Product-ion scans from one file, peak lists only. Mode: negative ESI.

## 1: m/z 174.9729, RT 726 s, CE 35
m/z:146.975 | y:100

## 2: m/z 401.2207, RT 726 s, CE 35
m/z:113.036 | y:14
m/z:129.032 | y:5
m/z:131.048 | y:4
m/z:152.100 | y:7
m/z:155.123 | y:8
m/z:157.030 | y:20
m/z:163.129 | y:7
m/z:175.042 | y:47
m/z:193.055 | y:66
m/z:207.159 | y:8
m/z:210.147 | y:8
m/z:225.099 | y:10
m/z:225.136 | y:44
m/z:225.172 | y:100
m/z:226.139 | y:4
m/z:226.176 | y:8
m/z:283.183 | y:17
m/z:341.193 | y:68
m/z:342.197 | y:9
m/z:343.174 | y:5
m/z:344.062 | y:8
m/z:355.008 | y:5
m/z:357.108 | y:4
m/z:382.175 | y:5
m/z:383.178 | y:5
m/z:383.207 | y:81
m/z:384.211 | y:9

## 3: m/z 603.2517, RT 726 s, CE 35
m/z:427.218 | y:100
m/z:428.221 | y:15
m/z:541.249 | y:7
m/z:545.245 | y:5
m/z:585.239 | y:13

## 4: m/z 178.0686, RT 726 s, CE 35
m/z:134.104 | y:100

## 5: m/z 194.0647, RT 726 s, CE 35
m/z:150.070 | y:100
m/z:151.074 | y:5

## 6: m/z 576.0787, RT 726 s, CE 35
m/z:478.790 | y:4
m/z:538.104 | y:48
m/z:539.107 | y:19
m/z:540.101 | y:100
m/z:541.104 | y:17

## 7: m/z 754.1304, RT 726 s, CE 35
m/z:325.903 | y:14
m/z:462.100 | y:9
m/z:578.097 | y:23
m/z:620.108 | y:4
m/z:656.161 | y:8
m/z:674.172 | y:100
m/z:675.175 | y:21
m/z:709.184 | y:13
m/z:736.120 | y:9

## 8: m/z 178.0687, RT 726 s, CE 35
m/z:134.068 | y:100

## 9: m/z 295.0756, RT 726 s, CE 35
m/z:93.045 | y:9
m/z:99.019 | y:11
m/z:113.036 | y:12
m/z:137.039 | y:100
m/z:138.042 | y:5
m/z:139.018 | y:4
m/z:157.030 | y:18
m/z:164.944 | y:8
m/z:175.043 | y:33
m/z:225.007 | y:6
m/z:252.020 | y:7
m/z:253.145 | y:15
m/z:278.002 | y:6

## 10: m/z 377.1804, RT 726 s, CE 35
m/z:113.034 | y:26
m/z:157.028 | y:7
m/z:175.041 | y:24
m/z:193.053 | y:11
m/z:201.131 | y:92
m/z:202.135 | y:7
m/z:310.138 | y:8
m/z:315.174 | y:25
m/z:317.153 | y:5
m/z:333.186 | y:7
m/z:343.161 | y:14
m/z:359.168 | y:64
m/z:360.190 | y:100

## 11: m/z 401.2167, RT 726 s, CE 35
m/z:113.032 | y:15
m/z:129.028 | y:6
m/z:131.044 | y:6
m/z:152.095 | y:11
m/z:153.103 | y:5
m/z:155.119 | y:8
m/z:157.026 | y:21
m/z:163.125 | y:7
m/z:175.038 | y:49
m/z:193.051 | y:100
m/z:207.156 | y:12
m/z:210.143 | y:8
m/z:225.095 | y:9
m/z:225.132 | y:25
m/z:225.168 | y:100
m/z:226.171 | y:9
m/z:283.179 | y:17
m/z:333.148 | y:12
m/z:341.190 | y:66
m/z:342.194 | y:11
m/z:343.169 | y:18
m/z:344.057 | y:21
m/z:355.003 | y:13
m/z:382.170 | y:16
m/z:383.174 | y:12
m/z:383.203 | y:78
m/z:384.158 | y:11
m/z:384.206 | y:11

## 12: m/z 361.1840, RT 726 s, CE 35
m/z:95.022 | y:5
m/z:113.034 | y:100
m/z:175.041 | y:72
m/z:185.135 | y:61
m/z:186.138 | y:7
m/z:187.024 | y:15
m/z:191.061 | y:7
m/z:193.053 | y:15
m/z:299.027 | y:4
m/z:314.955 | y:7
m/z:316.045 | y:5
m/z:317.049 | y:6
m/z:343.160 | y:26
m/z:344.164 | y:13
